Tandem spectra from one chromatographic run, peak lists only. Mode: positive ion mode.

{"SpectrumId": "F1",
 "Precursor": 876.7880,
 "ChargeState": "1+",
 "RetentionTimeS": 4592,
 "peak_list": [[577.5099, 100], [184.0705, 92], [603.5244, 42], [265.2490, 17], [146.9792, 16], [109.0998, 15], [95.0842, 15], [817.6046, 13], [135.1146, 10], [123.1151, 8], [121.0994, 7], [97.1000, 7], [149.1296, 5], [239.2337, 5], [671.6184, 4], [247.2404, 4], [605.5424, 4]]}

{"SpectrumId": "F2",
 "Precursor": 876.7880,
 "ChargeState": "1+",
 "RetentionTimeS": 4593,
 "peak_list": [[577.5749, 100], [603.6678, 33], [817.7637, 29], [859.7770, 15], [575.6177, 6], [605.6652, 5], [549.5187, 4], [604.6593, 4], [858.6490, 4]]}

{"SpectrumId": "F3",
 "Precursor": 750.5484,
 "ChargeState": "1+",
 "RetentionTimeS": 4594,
 "peak_list": [[732.5588, 100], [364.2905, 85], [390.3668, 73], [184.0754, 48], [387.4281, 32], [692.0179, 28], [707.5962, 26], [692.9500, 21], [361.3030, 20], [185.0984, 16], [733.5074, 13], [609.6495, 13], [706.3842, 12], [690.3357, 11], [715.8337, 10], [715.1572, 9], [186.1049, 8], [635.5789, 7]]}

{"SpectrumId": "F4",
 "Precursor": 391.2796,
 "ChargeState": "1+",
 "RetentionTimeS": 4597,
 "peak_list": [[279.1067, 100], [148.9686, 91], [113.0839, 28], [167.0354, 20], [261.1851, 18], [373.3918, 6]]}

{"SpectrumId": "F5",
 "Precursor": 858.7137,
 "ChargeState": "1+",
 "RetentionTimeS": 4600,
 "peak_list": [[183.9765, 100], [185.0319, 21], [841.3939, 17], [717.7881, 8], [840.1992, 6], [186.0401, 5]]}

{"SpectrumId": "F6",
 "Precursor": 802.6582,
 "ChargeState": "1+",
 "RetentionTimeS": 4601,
 "peak_list": [[184.0220, 100], [784.8168, 11], [184.8909, 5], [759.5717, 5]]}

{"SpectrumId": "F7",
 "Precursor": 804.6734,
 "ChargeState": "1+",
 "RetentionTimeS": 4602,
 "peak_list": [[184.0329, 100], [185.0253, 8], [787.5621, 7], [591.3738, 5]]}

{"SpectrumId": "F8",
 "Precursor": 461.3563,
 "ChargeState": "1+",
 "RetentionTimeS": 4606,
 "peak_list": [[222.9732, 100], [149.0210, 62], [223.9747, 31], [224.9742, 19], [461.3601, 18], [459.1856, 15], [123.1149, 13], [109.0994, 13], [179.0241, 11], [95.0841, 10], [137.9983, 10], [97.0994, 9], [123.0780, 8], [161.9974, 8], [205.9685, 7], [302.0794, 5], [310.3493, 5], [225.0885, 5]]}

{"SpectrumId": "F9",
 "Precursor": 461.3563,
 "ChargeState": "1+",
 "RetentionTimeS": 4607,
 "peak_list": [[443.4004, 100], [289.1427, 73], [444.3692, 65], [403.2896, 62], [401.1397, 55], [303.0535, 37], [141.0270, 30], [155.1937, 20], [452.5473, 18], [418.4998, 13], [433.4346, 12], [401.8869, 11], [149.1631, 11], [384.3530, 9], [329.1956, 9], [415.3416, 9], [261.1990, 8], [417.3320, 8]]}

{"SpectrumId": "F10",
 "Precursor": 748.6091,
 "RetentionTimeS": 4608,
 "peak_list": [[183.9854, 100], [364.3265, 26], [730.6821, 17], [385.3149, 13], [731.7238, 10], [607.5940, 10], [185.0450, 9], [690.1115, 5], [688.5040, 4], [186.0207, 4]]}

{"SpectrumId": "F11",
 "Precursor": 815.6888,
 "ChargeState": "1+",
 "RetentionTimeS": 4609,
 "peak_list": [[184.0587, 100], [797.8794, 53], [559.5047, 22], [798.7191, 15], [741.4392, 15], [756.5466, 12], [691.7424, 10], [664.4784, 9], [791.0740, 9], [606.8668, 7], [574.6598, 7], [755.7231, 6], [690.8591, 6], [537.3668, 6], [713.1575, 5], [555.1743, 5], [424.3795, 5], [381.1845, 4]]}

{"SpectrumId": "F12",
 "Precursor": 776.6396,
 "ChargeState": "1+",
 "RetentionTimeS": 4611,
 "peak_list": [[184.0300, 100], [591.4979, 33], [758.6902, 33], [759.5780, 13], [733.5498, 13], [185.1173, 9], [716.4573, 8], [385.3589, 8], [186.0809, 7], [678.7251, 6], [744.3782, 6], [530.4785, 6], [349.2351, 5], [726.2604, 5], [470.2180, 5], [752.5457, 4], [760.4890, 4], [392.3575, 4]]}

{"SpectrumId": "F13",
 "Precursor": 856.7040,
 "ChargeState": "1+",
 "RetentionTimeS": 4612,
 "peak_list": [[183.9592, 100]]}

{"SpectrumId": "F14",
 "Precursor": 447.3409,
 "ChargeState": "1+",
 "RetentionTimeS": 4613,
 "peak_list": [[289.0675, 100], [141.0563, 50], [307.2230, 32], [429.3296, 10], [85.1136, 7], [148.9350, 6], [389.3483, 5], [430.2261, 4]]}

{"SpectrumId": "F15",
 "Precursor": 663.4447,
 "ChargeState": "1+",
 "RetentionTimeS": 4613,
 "peak_list": [[495.2585, 100], [551.3196, 69], [607.3812, 19], [439.1967, 13]]}

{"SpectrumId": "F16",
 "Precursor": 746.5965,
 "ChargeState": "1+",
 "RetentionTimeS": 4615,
 "peak_list": [[183.9663, 100], [605.5643, 35], [547.3662, 7], [728.7183, 5], [729.6384, 5]]}

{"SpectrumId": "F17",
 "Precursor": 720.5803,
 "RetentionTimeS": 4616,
 "peak_list": [[183.9450, 100], [702.4144, 26], [703.5240, 8], [594.4211, 4], [579.5447, 4]]}

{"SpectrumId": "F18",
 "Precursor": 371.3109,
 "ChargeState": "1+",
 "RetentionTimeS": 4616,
 "peak_list": [[195.0330, 100], [129.0529, 59], [111.0426, 59], [101.0584, 32], [116.9664, 27], [268.2597, 20], [371.3123, 17], [133.0843, 15], [285.0069, 13], [147.0633, 10], [106.0846, 8], [268.9460, 7], [95.0843, 5], [355.0657, 5], [109.0999, 5], [329.0787, 5], [310.9914, 4], [353.2501, 4]]}

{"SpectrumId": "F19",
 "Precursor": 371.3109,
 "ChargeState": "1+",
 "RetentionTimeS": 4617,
 "peak_list": [[259.1512, 100], [241.1141, 24], [355.0634, 22], [129.0058, 20], [353.2381, 20], [147.0313, 20], [354.4395, 11], [329.0340, 6], [311.1350, 6], [314.0794, 4]]}

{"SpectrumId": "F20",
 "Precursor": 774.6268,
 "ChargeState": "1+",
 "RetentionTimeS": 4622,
 "peak_list": [[183.9814, 100], [731.5636, 10]]}

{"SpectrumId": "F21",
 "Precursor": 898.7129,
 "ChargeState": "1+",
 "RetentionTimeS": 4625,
 "peak_list": [[881.7552, 100], [184.0231, 42], [880.8026, 29], [599.6495, 17], [786.8491, 11], [601.6008, 9], [863.2106, 8], [504.3895, 7], [856.4100, 7], [839.7585, 7], [838.7856, 6], [603.7947, 5], [641.5912, 4]]}

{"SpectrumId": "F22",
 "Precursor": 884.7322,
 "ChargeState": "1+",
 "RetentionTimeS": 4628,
 "peak_list": [[184.0036, 100], [866.6935, 24], [867.7518, 17], [618.5342, 9], [852.4818, 7], [846.9108, 7], [825.8997, 7], [824.6484, 6], [698.4628, 6], [601.6289, 5], [699.3640, 5], [627.5206, 5], [628.5433, 5], [185.0123, 4], [851.3405, 4]]}

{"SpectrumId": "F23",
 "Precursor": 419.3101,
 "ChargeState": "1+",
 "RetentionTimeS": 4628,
 "peak_list": [[149.0211, 100], [135.0785, 26], [419.3101, 25], [360.8350, 10], [361.1689, 8], [401.2479, 8], [123.1143, 6], [95.0844, 6], [117.0677, 6], [97.0986, 5], [123.0781, 5], [222.9756, 5], [191.1812, 4], [109.0996, 4]]}

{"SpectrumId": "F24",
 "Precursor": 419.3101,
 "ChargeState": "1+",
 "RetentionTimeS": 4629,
 "peak_list": [[275.0628, 100], [127.0762, 38], [401.2926, 31], [293.1244, 24], [148.9515, 15], [402.3105, 12], [359.0960, 12], [361.1385, 5], [360.1130, 5]]}

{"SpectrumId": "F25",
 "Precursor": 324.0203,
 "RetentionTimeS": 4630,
 "peak_list": [[264.0519, 100], [264.9973, 45], [306.2589, 18], [305.2845, 11], [267.2993, 4]]}

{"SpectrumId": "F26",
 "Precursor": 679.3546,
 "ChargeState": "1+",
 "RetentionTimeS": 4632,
 "peak_list": [[661.4514, 100], [662.5468, 90], [623.4539, 68], [605.4822, 12], [621.1316, 11], [643.3925, 9], [549.3926, 7], [619.5158, 6], [297.2485, 5], [595.8619, 5], [594.2625, 5], [647.4473, 4], [344.3224, 4]]}

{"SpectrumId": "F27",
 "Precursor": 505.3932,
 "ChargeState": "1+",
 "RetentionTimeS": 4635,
 "peak_list": [[487.4603, 100], [496.6032, 39], [488.3185, 39], [445.2661, 24], [447.4051, 20], [417.2458, 19], [446.2709, 15], [463.1444, 12], [489.2063, 11], [470.3129, 10], [461.7896, 9], [227.1353, 7], [494.3357, 6], [469.5111, 6], [448.4318, 6], [431.3728, 5], [460.4576, 5], [429.4637, 5]]}

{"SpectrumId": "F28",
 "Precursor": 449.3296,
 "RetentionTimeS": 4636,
 "peak_list": [[431.4402, 100], [389.0948, 72], [432.2982, 49], [391.1714, 28], [291.1797, 15], [407.2367, 11], [430.8315, 10], [178.9451, 8], [390.1969, 8], [413.7415, 8], [355.3102, 7], [393.0997, 7], [320.2936, 6], [290.1113, 6], [308.3086, 5], [141.0242, 5], [142.1755, 5], [315.1628, 4]]}

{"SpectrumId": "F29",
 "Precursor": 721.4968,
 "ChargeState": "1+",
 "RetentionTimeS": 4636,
 "peak_list": [[184.0703, 100], [185.0738, 24], [133.0839, 15], [291.2274, 11], [247.2019, 8], [186.0746, 6]]}

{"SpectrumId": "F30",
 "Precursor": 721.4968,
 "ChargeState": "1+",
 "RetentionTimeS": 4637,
 "peak_list": [[705.4823, 100], [704.5696, 21], [184.0964, 14], [661.8911, 8], [692.3953, 6], [663.5352, 5]]}

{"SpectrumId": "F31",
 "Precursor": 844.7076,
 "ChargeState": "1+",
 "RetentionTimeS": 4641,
 "peak_list": [[183.9756, 100], [785.6405, 17], [826.8328, 15], [464.5130, 11], [827.6840, 7], [801.6754, 7], [817.0767, 7], [699.8982, 6], [720.8812, 6], [782.7678, 5], [784.4741, 5], [707.0762, 4]]}

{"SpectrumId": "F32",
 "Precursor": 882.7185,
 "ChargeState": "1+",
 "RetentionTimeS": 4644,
 "peak_list": [[184.0483, 100], [823.7476, 17], [822.5483, 10], [864.2990, 8], [865.3641, 7], [599.5718, 7], [616.6978, 6], [642.5784, 5], [838.9681, 4]]}

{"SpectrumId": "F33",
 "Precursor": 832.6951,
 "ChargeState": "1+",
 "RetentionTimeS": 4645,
 "peak_list": [[184.0754, 100], [185.0511, 25], [814.7765, 21], [789.6727, 14], [186.0946, 13], [355.0541, 12], [773.5217, 8], [503.2811, 7], [815.7485, 7], [772.7096, 5], [649.9537, 5], [709.5377, 5], [756.4899, 4], [491.4651, 4]]}

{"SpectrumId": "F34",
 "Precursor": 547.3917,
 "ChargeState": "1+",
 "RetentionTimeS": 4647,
 "peak_list": [[305.1140, 100], [435.2240, 66], [530.4020, 47], [529.4214, 28], [323.2258, 22], [417.1882, 11], [487.3531, 7], [538.7031, 7], [489.4174, 6]]}

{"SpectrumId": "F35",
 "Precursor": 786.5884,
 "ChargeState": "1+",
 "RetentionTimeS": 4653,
 "peak_list": [[184.0251, 100], [768.5992, 8], [769.6704, 7], [530.7167, 6], [726.9291, 5], [392.3654, 4]]}

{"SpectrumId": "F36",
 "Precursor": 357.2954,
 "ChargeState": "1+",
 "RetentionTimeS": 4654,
 "peak_list": [[115.0374, 100], [332.9334, 19], [287.0026, 18], [314.9225, 15], [339.2269, 14], [315.0076, 9], [286.8889, 8], [133.0489, 8], [339.2609, 7], [95.0841, 6], [263.0133, 5], [226.0330, 5], [259.0545, 5], [286.3515, 5], [259.0262, 4], [303.0892, 4]]}

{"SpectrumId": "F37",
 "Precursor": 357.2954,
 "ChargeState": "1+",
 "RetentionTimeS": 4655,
 "peak_list": [[245.0905, 100], [339.2606, 97], [115.0446, 27], [297.1223, 26], [133.0388, 22], [299.1623, 14], [315.0774, 14], [340.2761, 13], [227.1566, 13], [313.1844, 10], [265.2372, 8], [321.3109, 8], [261.2676, 8], [298.0212, 7], [269.9443, 7], [329.2112, 7], [211.0860, 6], [319.1953, 5]]}

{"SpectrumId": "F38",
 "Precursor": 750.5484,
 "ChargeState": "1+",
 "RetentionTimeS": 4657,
 "peak_list": [[184.0704, 100], [185.0740, 20], [400.9908, 17], [399.9910, 8], [387.2838, 8], [398.9883, 8], [186.0747, 8], [361.2682, 4]]}

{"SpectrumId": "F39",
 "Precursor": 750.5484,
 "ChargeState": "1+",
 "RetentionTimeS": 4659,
 "peak_list": [[732.5664, 100], [364.2593, 70], [390.2594, 68], [184.0331, 64], [692.0520, 45], [387.3404, 45], [690.5514, 25], [692.9019, 22], [361.2853, 17], [733.5330, 17], [609.6309, 17], [392.3975, 15], [185.0650, 15], [707.7924, 13], [707.0681, 12], [718.8450, 11], [607.6016, 9], [359.4369, 8]]}

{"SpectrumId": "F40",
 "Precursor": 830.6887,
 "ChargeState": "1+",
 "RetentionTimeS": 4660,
 "peak_list": [[183.9713, 100]]}

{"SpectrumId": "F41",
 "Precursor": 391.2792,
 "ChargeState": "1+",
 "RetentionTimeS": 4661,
 "peak_list": [[279.1067, 100], [149.0045, 76], [113.1496, 31], [167.0745, 21], [261.0344, 20], [373.2658, 12]]}

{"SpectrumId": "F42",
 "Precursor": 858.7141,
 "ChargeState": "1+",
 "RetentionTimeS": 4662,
 "peak_list": [[183.9798, 100], [184.9915, 15], [841.5981, 9], [840.5182, 9], [186.0139, 5]]}

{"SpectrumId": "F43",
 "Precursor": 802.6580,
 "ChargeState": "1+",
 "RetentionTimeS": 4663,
 "peak_list": [[184.0168, 100], [785.4410, 5]]}

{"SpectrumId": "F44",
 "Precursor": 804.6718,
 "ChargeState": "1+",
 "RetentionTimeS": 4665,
 "peak_list": [[184.0512, 100], [745.6019, 5], [786.7235, 5], [787.6737, 4]]}

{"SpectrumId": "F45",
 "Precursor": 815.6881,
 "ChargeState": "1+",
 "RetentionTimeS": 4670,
 "peak_list": [[184.0437, 100], [797.7207, 36], [799.0684, 17], [755.9094, 15], [773.5227, 11], [672.3916, 8], [754.8899, 7], [756.6848, 6], [573.1597, 6], [806.7484, 6], [780.8838, 6], [545.6512, 6], [788.7546, 6], [717.7075, 5], [734.5311, 5], [791.4331, 5], [586.2853, 5], [779.0485, 4]]}

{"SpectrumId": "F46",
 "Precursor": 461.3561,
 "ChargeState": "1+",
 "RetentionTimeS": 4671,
 "peak_list": [[222.9730, 100], [149.0210, 41], [223.9745, 34], [224.9753, 33], [137.9982, 14], [179.0242, 11], [95.0845, 8], [207.9722, 7], [121.0992, 6], [135.1145, 6], [97.0998, 6], [205.9735, 6], [109.0995, 5], [206.9785, 5], [123.0785, 5], [459.1758, 4]]}

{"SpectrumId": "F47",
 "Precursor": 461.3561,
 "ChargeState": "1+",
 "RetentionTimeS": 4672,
 "peak_list": [[403.2653, 100], [443.3155, 80], [289.1146, 64], [401.1556, 62], [444.3382, 53], [303.0705, 42], [307.2057, 28], [141.0722, 26], [155.1304, 19], [442.5207, 17], [387.2989, 15], [416.2614, 15], [405.2321, 13], [402.1667, 13], [417.3401, 13], [452.4954, 12], [192.9527, 12], [404.4247, 10]]}

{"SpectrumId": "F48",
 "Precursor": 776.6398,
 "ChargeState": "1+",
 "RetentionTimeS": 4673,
 "peak_list": [[183.9512, 100], [591.5587, 18], [758.5999, 18], [392.2839, 12], [716.7476, 11], [759.6797, 10], [186.0658, 10], [733.6168, 10], [745.3531, 8], [525.7719, 6], [663.3567, 5], [185.0266, 5], [464.0998, 4], [702.5488, 4]]}

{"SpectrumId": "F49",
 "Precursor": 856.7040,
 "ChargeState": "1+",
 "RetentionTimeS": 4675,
 "peak_list": [[183.9672, 100]]}

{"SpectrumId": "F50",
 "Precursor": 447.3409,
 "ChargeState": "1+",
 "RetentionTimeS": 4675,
 "peak_list": [[289.1492, 100], [141.0938, 95], [307.2100, 34], [429.2363, 31], [149.0644, 10], [430.1883, 9], [389.1704, 8], [405.2792, 4]]}

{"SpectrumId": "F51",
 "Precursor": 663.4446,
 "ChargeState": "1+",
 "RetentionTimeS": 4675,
 "peak_list": [[495.2582, 100], [551.3195, 75], [607.3808, 20], [439.1964, 14]]}

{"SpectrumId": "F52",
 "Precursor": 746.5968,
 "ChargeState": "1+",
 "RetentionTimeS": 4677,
 "peak_list": [[184.0176, 100], [605.6416, 41], [729.4152, 10], [547.3796, 10], [728.1930, 5]]}

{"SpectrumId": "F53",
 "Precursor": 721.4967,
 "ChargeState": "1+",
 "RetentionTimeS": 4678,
 "peak_list": [[184.0148, 100], [703.5110, 45], [185.0580, 17], [661.3378, 17], [595.4548, 10], [702.6947, 9], [685.4869, 8], [704.5544, 8], [677.2450, 7], [537.5364, 7], [489.3675, 7], [664.6505, 6], [663.1628, 5], [534.5594, 5], [676.4628, 5], [691.7821, 5], [563.6527, 4], [538.6091, 4]]}

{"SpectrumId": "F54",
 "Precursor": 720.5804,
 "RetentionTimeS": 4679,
 "peak_list": [[183.9655, 100], [702.5062, 15], [703.4498, 11], [579.5771, 10], [660.6295, 6], [711.7456, 5], [662.5105, 5]]}

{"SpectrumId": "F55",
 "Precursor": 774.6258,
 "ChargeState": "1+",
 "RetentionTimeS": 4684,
 "peak_list": [[184.0052, 100], [756.8386, 11], [731.6902, 8]]}

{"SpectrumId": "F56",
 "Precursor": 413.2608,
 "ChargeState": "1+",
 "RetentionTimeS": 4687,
 "peak_list": [[301.1051, 100], [395.1664, 94], [396.2653, 46], [353.0779, 34], [371.1748, 27], [313.2177, 24], [255.2213, 22], [355.1479, 21], [269.2964, 19], [366.8734, 16], [383.2342, 12], [354.3087, 10], [325.2130, 8], [343.2946, 7], [397.1306, 7], [171.1787, 7], [217.1605, 6], [189.0733, 6]]}

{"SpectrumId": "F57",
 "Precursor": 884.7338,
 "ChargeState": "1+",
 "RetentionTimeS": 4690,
 "peak_list": [[183.9557, 100], [866.5482, 12], [867.5605, 12], [824.8359, 5], [742.1421, 5], [825.8011, 4], [862.9795, 4]]}

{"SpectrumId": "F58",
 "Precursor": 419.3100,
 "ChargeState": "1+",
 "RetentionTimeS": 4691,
 "peak_list": [[149.0211, 100], [360.8335, 28], [135.0784, 21], [117.0683, 11], [109.0996, 11], [361.1664, 11], [318.9617, 8], [359.0416, 8], [137.1285, 7], [171.1644, 6], [95.0839, 6], [275.9669, 6], [137.9982, 6], [401.3503, 6], [401.2504, 6], [207.9727, 6], [173.1802, 5], [175.0589, 5]]}

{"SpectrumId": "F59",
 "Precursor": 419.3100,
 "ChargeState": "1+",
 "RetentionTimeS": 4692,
 "peak_list": [[275.0862, 100], [127.1028, 55], [401.2810, 34], [293.1060, 31], [359.0984, 18], [402.1223, 14], [148.9908, 13], [361.1895, 12], [274.1011, 6], [376.2791, 4], [360.1171, 4], [362.2221, 4]]}

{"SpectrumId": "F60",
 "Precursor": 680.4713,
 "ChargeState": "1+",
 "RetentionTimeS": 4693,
 "peak_list": [[662.5126, 100], [663.5198, 63], [622.2667, 29], [624.5192, 22], [620.4171, 18], [495.4226, 15], [623.6942, 12], [637.5357, 12], [552.4413, 9], [664.2738, 9], [671.4343, 9], [313.1156, 8], [479.3611, 8], [608.4768, 8], [648.9135, 7], [606.7629, 6], [603.2767, 6], [644.5095, 6]]}

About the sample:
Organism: Homo sapiens
MS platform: LTQ Orbitrap Velos
Preparation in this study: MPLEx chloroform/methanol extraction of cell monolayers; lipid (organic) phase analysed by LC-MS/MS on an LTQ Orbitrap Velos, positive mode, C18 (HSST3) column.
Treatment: mock infection
Strain: Calu-3
Extract: MPLEx chloroform/methanol, organic phase (lipids)
Time: 12 h
Method: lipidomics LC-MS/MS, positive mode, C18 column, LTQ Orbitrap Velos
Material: cultured lung cells, lipid extract
Study: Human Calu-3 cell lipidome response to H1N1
